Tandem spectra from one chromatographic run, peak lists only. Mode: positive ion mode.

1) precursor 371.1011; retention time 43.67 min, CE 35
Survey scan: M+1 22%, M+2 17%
{355.0659, 999}

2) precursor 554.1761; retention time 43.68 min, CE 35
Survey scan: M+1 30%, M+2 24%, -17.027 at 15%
{223.0803, 16} {355.1356, 19} {370.9993, 999} {411.2715, 11} {518.8157, 142} {534.5583, 40} {535.3806, 44} {536.2831, 185}

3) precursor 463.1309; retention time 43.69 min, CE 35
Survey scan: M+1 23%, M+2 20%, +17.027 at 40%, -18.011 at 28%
{149.1427, 44} {167.0818, 44} {193.1581, 175} {194.0902, 120} {206.9933, 50} {208.0822, 89} {209.1373, 37} {296.9890, 53} {308.2716, 50} {371.0234, 126} {399.1876, 86} {427.4823, 52} {444.9666, 999} {448.0529, 40}

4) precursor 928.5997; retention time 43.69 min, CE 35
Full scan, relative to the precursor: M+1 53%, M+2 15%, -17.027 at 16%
{307.2990, 29} {325.1527, 26} {430.8719, 41} {495.4031, 47} {569.3007, 231} {587.4622, 999} {659.4101, 30} {666.5989, 23} {708.2066, 29} {731.1973, 27} {746.9059, 24} {748.8683, 39} {881.9861, 56} {910.2625, 79}

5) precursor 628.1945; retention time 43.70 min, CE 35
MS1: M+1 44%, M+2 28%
{191.1364, 78} {206.9960, 176} {223.1870, 361} {267.1647, 68} {355.0471, 430} {370.4149, 117} {371.0533, 999} {429.2195, 59} {444.8867, 396} {592.0000, 66} {592.6839, 369} {608.8850, 90} {609.6049, 236} {610.3710, 286}

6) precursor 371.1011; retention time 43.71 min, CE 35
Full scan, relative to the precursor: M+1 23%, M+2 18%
{355.0959, 999}

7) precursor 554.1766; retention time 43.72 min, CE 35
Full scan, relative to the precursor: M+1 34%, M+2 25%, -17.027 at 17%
{223.1061, 16} {355.0838, 19} {370.9492, 999} {460.3196, 13} {518.1052, 12} {518.9294, 132} {534.3327, 27} {535.4271, 94} {536.3442, 158}

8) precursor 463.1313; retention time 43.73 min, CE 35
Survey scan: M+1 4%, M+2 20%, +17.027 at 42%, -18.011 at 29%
{193.1700, 81} {194.0593, 85} {195.1507, 79} {207.1073, 100} {208.1576, 80} {209.0406, 37} {223.1728, 62} {370.9939, 156} {399.3849, 79} {417.3445, 59} {427.2738, 37} {444.3412, 169} {445.0916, 999} {446.2129, 57}

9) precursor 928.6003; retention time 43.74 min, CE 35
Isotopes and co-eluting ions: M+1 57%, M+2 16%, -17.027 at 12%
{337.4091, 30} {393.2692, 32} {475.3870, 38} {495.4338, 50} {503.4847, 33} {513.5318, 38} {569.5131, 191} {587.3978, 999} {662.8403, 34} {731.4150, 132} {766.7638, 40} {891.7464, 42} {892.5839, 41} {910.0825, 44}

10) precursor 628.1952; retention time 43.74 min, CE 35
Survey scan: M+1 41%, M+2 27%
{191.0169, 67} {207.1531, 155} {223.0679, 329} {267.0526, 79} {296.9830, 39} {355.0302, 551} {370.9391, 999} {388.4636, 43} {428.9761, 83} {444.8690, 352} {553.3006, 52} {592.7232, 372} {609.6071, 312} {610.5798, 135}

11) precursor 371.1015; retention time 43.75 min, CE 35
{355.0904, 999}

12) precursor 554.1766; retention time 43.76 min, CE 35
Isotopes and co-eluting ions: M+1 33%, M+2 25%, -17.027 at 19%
{223.0306, 15} {354.9885, 15} {370.9564, 999} {411.4165, 12} {518.8706, 129} {534.5506, 31} {535.3209, 81} {536.2601, 209}

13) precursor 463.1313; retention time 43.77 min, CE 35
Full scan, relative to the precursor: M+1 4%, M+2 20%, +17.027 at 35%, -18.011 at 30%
{193.0526, 94} {194.2081, 158} {208.1572, 73} {223.0616, 131} {296.8821, 64} {371.1453, 144} {399.2574, 80} {417.2335, 71} {421.9030, 76} {426.5243, 59} {444.2450, 132} {444.9458, 999} {445.6763, 138} {454.1953, 84}

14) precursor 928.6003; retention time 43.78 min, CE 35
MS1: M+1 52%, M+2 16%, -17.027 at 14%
{337.3661, 72} {430.3251, 42} {463.8699, 60} {495.4770, 75} {561.1639, 38} {569.4686, 212} {571.3080, 33} {587.4933, 999} {650.6524, 36} {731.3190, 96} {865.5212, 94} {881.8552, 47} {882.5016, 46} {889.8933, 32}

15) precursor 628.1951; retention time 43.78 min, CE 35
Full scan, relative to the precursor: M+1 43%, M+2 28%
{190.7905, 71} {207.1037, 191} {223.1818, 338} {267.0890, 115} {297.1695, 46} {355.1665, 496} {371.0203, 999} {375.1985, 43} {444.9484, 447} {592.2906, 318} {592.9042, 213} {608.7413, 44} {609.6523, 320} {610.5026, 202}

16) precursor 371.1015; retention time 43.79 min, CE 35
{355.1114, 999}

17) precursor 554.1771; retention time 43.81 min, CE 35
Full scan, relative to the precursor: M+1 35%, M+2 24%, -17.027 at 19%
{223.1060, 18} {355.1749, 19} {370.9478, 999} {518.7773, 156} {534.3954, 23} {535.6107, 133} {536.4180, 132}

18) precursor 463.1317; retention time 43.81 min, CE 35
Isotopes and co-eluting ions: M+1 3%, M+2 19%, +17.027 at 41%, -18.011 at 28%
{193.0986, 126} {194.0787, 82} {207.1129, 95} {208.1919, 140} {209.1276, 134} {223.1862, 65} {308.0448, 59} {371.1107, 253} {399.0972, 102} {426.9673, 95} {444.3824, 83} {444.9838, 999} {445.7353, 60} {454.1194, 87}

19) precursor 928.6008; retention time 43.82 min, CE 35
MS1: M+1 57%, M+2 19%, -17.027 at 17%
{489.4763, 36} {495.4769, 36} {513.4213, 51} {569.4418, 205} {586.4244, 36} {587.5377, 999} {731.5814, 57} {865.4141, 88} {879.9169, 56} {890.5099, 50} {892.3480, 77} {893.0021, 45} {908.5843, 43} {910.4550, 35}

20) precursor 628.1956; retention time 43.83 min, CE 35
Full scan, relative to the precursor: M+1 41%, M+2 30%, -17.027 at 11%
{207.1379, 168} {223.1875, 436} {267.1477, 99} {355.1010, 424} {371.0005, 999} {375.1492, 70} {428.9307, 71} {445.0519, 323} {535.9698, 76} {564.7026, 63} {592.6107, 428} {608.9445, 61} {609.7967, 301} {610.5557, 223}

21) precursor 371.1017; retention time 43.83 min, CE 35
{353.2295, 13} {355.0780, 999}

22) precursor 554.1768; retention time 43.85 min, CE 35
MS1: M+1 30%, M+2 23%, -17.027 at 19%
{223.1898, 10} {354.9407, 18} {371.0024, 999} {411.3705, 11} {517.2176, 10} {518.7374, 146} {534.4700, 18} {535.2839, 74} {536.2134, 204}

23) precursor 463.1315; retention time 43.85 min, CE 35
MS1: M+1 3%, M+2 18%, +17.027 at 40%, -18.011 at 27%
{193.1307, 221} {194.1510, 77} {195.1649, 126} {207.0313, 232} {208.0613, 145} {225.7940, 79} {297.1137, 140} {370.9212, 192} {428.9872, 73} {439.9137, 109} {444.7502, 999} {445.3531, 743} {448.6933, 70} {454.4021, 167}

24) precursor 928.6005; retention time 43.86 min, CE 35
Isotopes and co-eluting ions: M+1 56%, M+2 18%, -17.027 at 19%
{337.1528, 27} {374.1796, 24} {430.8937, 25} {569.3625, 115} {587.4956, 999} {597.4274, 36} {731.1108, 53} {732.3183, 40} {764.2595, 26} {853.7961, 25} {870.6309, 25} {881.7457, 27} {892.4557, 72} {910.3595, 51}

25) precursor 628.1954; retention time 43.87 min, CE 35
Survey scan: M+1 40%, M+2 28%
{191.1013, 44} {207.1197, 133} {223.0933, 291} {267.0867, 82} {355.1277, 329} {370.9870, 999} {428.8558, 43} {444.8863, 355} {552.6038, 43} {592.0286, 132} {592.7744, 240} {608.5068, 40} {609.5831, 390} {610.3976, 168}

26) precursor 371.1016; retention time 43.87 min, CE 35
{355.0475, 999}

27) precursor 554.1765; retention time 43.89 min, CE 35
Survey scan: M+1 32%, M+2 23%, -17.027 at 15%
{223.1605, 12} {314.2155, 11} {355.1919, 20} {370.9610, 999} {411.3662, 12} {518.1327, 11} {518.8716, 130} {534.8037, 45} {536.1051, 233}

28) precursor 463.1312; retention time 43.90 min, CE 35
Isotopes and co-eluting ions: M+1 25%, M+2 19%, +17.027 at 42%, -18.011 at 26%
{149.1636, 81} {193.1350, 84} {194.1609, 87} {207.1422, 71} {208.0467, 58} {223.0677, 48} {297.0564, 79} {371.2721, 219} {399.9355, 43} {421.4362, 37} {444.2007, 77} {445.0025, 999} {453.4013, 114} {454.1338, 221}

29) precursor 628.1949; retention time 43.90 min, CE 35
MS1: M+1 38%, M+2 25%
{191.1057, 52} {207.1939, 208} {223.0274, 324} {240.3026, 77} {267.1230, 48} {355.0855, 333} {370.9732, 999} {429.0110, 52} {444.9981, 276} {568.9276, 53} {592.2018, 217} {592.8782, 390} {609.2402, 265} {610.1827, 276}

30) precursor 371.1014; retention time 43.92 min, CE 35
{355.0782, 999}

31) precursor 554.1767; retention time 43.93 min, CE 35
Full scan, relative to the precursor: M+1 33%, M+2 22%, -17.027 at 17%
{222.9654, 11} {355.2414, 14} {370.9506, 999} {518.2448, 15} {518.8847, 113} {534.3741, 15} {535.4557, 90} {536.2930, 156} {537.0434, 18}

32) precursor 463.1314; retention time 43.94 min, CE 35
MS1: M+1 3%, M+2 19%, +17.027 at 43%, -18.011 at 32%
{193.1420, 183} {194.2190, 138} {195.1767, 101} {207.0854, 130} {208.1654, 267} {223.2233, 57} {333.3445, 57} {371.2284, 258} {381.1449, 89} {399.2397, 98} {417.1182, 74} {427.2786, 86} {445.2998, 999} {453.7751, 373}

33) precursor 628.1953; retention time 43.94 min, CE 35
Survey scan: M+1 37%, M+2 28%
{207.1416, 161} {223.1266, 392} {225.1303, 40} {267.0962, 94} {296.9839, 47} {355.1580, 336} {370.9279, 999} {429.1070, 74} {444.8152, 464} {535.4512, 57} {592.4390, 289} {593.0933, 85} {609.3356, 353} {610.3661, 278}

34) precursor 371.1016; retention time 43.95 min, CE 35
{354.9993, 999}

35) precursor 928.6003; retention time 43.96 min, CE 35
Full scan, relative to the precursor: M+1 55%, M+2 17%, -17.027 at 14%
{381.0529, 25} {463.2983, 32} {569.5643, 188} {587.4955, 999} {689.1838, 24} {731.5183, 48} {765.0547, 27} {766.4442, 34} {826.9419, 24} {836.0691, 32} {865.3471, 33} {882.2496, 25} {892.1169, 132} {910.4973, 51}

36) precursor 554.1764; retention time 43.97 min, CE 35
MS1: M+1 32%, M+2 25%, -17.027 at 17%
{355.1044, 14} {370.9418, 999} {518.7048, 136} {534.5034, 25} {535.5184, 84} {536.3867, 152}

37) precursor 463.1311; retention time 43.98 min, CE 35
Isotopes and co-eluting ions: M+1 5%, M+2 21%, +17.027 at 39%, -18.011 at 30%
{193.1256, 151} {194.0853, 138} {195.1391, 44} {207.2207, 86} {208.0659, 50} {209.0806, 84} {353.4002, 41} {364.9368, 45} {370.6824, 68} {371.3456, 195} {399.1388, 43} {421.6536, 42} {444.5131, 196} {445.1653, 999}

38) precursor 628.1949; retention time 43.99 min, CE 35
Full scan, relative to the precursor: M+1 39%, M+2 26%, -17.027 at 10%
{191.1104, 60} {207.1486, 155} {223.0528, 361} {267.0345, 80} {296.8674, 55} {340.9213, 66} {355.1725, 391} {370.9616, 999} {388.7059, 67} {444.9672, 302} {592.4456, 397} {608.8766, 179} {609.8134, 392} {610.5371, 118}

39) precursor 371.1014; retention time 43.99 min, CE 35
{355.1124, 999}

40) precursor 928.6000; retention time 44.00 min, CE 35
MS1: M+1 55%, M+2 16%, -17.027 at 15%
{325.3194, 30} {337.3157, 88} {481.5251, 43} {495.4077, 83} {568.9439, 83} {569.6145, 138} {587.5233, 999} {603.0208, 48} {713.6193, 32} {731.4227, 31} {766.4693, 55} {852.2055, 49} {865.0567, 60} {909.6929, 32}

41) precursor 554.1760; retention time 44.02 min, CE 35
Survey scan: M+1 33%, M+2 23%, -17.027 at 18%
{223.1666, 17} {355.0857, 21} {370.9426, 999} {518.2877, 24} {518.8940, 92} {534.3607, 25} {535.3931, 79} {536.3105, 163}

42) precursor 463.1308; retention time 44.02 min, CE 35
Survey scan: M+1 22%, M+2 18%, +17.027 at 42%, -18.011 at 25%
{193.1024, 127} {194.1046, 173} {195.0397, 68} {207.1826, 206} {208.1123, 257} {209.1533, 218} {223.1653, 146} {297.0480, 86} {365.4307, 63} {371.2322, 556} {417.4286, 63} {427.2726, 89} {444.7466, 999} {445.4338, 633}

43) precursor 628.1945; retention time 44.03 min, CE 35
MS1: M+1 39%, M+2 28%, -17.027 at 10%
{191.0236, 55} {207.1620, 194} {223.1433, 400} {225.0079, 55} {297.0055, 68} {355.1259, 466} {371.0167, 999} {444.9470, 394} {486.5141, 41} {535.5667, 72} {591.9227, 77} {592.6479, 400} {609.3677, 357} {610.2514, 219}

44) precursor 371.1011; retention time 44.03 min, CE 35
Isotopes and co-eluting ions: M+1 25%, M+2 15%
{355.0802, 999}

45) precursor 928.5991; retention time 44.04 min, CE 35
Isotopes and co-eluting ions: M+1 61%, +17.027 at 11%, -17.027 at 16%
{305.3306, 36} {422.4122, 39} {469.3971, 39} {489.6568, 54} {532.4510, 37} {569.3564, 256} {587.4763, 999} {601.1689, 68} {730.3715, 52} {801.6122, 49} {818.7568, 42} {823.8081, 62} {868.2631, 53} {882.4630, 72}

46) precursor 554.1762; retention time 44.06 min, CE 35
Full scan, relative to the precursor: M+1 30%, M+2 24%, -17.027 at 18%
{223.1571, 16} {355.1708, 28} {370.4538, 125} {371.0703, 999} {518.2630, 23} {518.8641, 130} {534.7542, 45} {535.8119, 155} {536.5568, 114}

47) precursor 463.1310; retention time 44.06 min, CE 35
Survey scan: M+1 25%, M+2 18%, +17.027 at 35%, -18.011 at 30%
{193.1232, 147} {194.0625, 108} {195.0466, 54} {207.1977, 135} {208.1826, 138} {209.1427, 60} {223.1018, 49} {297.0082, 65} {370.8684, 117} {399.2436, 63} {421.9077, 60} {427.4431, 53} {444.4949, 206} {445.2331, 999}

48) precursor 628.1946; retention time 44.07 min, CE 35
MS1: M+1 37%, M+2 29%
{207.1397, 178} {223.1483, 298} {267.0714, 122} {280.9782, 39} {355.0132, 404} {370.9062, 999} {375.1443, 37} {388.3963, 43} {444.8788, 276} {592.4247, 310} {593.0950, 63} {608.9510, 73} {609.7355, 371} {610.7433, 124}

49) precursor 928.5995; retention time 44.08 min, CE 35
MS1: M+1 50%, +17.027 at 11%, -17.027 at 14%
{431.2756, 101} {495.8704, 53} {545.3196, 57} {569.7527, 215} {586.7761, 86} {587.4891, 999} {626.5794, 51} {746.0282, 56} {749.6720, 56} {865.1117, 46} {882.3558, 190} {891.3109, 63} {892.0432, 136} {908.1496, 53}

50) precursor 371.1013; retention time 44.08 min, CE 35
{355.0792, 999}

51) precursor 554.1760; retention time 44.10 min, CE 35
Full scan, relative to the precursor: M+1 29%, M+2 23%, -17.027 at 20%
{223.0779, 17} {355.1264, 24} {370.9013, 999} {518.7894, 161} {534.4785, 28} {535.4293, 76} {536.2920, 191}

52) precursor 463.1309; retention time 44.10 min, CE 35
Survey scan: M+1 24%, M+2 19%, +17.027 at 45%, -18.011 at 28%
{193.1153, 157} {194.1218, 121} {195.1128, 65} {207.1746, 67} {208.1144, 65} {209.0976, 76} {297.0361, 91} {370.8884, 246} {389.4221, 54} {399.0962, 58} {407.3066, 53} {429.1879, 54} {444.8486, 999} {445.4936, 426}

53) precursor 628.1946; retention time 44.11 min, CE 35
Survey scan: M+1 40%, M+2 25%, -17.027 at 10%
{191.1562, 46} {207.1387, 144} {223.1181, 308} {224.9105, 40} {267.1458, 106} {355.1567, 394} {370.9377, 999} {375.2766, 38} {388.7261, 40} {429.0305, 89} {444.8814, 349} {592.5709, 355} {609.4915, 344} {610.3840, 229}

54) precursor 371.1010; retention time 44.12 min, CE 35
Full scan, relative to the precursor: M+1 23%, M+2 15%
{355.0505, 999}

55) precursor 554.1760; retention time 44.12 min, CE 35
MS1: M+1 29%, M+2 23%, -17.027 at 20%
{223.2106, 95} {352.3348, 73} {354.9855, 101} {370.9761, 445} {371.9885, 882} {452.9008, 80} {474.1752, 74} {476.3405, 72} {509.4203, 98} {519.1144, 231} {519.7844, 324} {536.2037, 427} {537.2741, 999} {538.9189, 81}

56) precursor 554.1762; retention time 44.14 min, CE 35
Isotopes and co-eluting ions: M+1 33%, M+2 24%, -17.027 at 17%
{355.1506, 31} {370.9988, 999} {518.7299, 132} {534.9229, 35} {535.5580, 40} {536.2497, 186}

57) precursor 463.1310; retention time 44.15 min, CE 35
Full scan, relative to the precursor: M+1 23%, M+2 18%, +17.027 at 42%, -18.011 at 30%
{193.0236, 171} {194.0175, 153} {194.9898, 81} {207.0484, 135} {208.1119, 102} {223.2343, 80} {297.0007, 77} {371.1261, 239} {382.6537, 49} {399.0121, 45} {428.8658, 87} {444.1695, 165} {445.1683, 999} {454.2437, 64}

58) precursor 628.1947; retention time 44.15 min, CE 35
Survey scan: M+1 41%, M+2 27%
{191.1594, 88} {207.1172, 169} {223.0906, 290} {267.0919, 63} {296.8053, 37} {355.1155, 430} {370.9286, 999} {375.0811, 45} {388.7764, 43} {410.7678, 37} {444.9896, 464} {592.5615, 398} {609.3694, 336} {610.3265, 314}

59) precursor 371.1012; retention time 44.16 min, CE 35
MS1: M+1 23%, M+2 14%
{355.1048, 999}

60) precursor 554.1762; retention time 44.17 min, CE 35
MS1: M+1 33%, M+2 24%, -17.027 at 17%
{257.1885, 76} {267.1871, 67} {356.1992, 78} {370.9814, 246} {371.9996, 750} {401.4234, 117} {442.7094, 99} {463.3835, 109} {485.8513, 67} {490.9221, 75} {509.1638, 136} {519.6238, 291} {536.0751, 201} {537.1407, 999}

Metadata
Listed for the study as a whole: Physcomitrium patens, blank sample
MS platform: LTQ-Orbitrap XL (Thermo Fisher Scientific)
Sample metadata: organism: Physcomitrium patens; strain: Gransden; treatment: 18O treatment; tissue: gametophore
Title: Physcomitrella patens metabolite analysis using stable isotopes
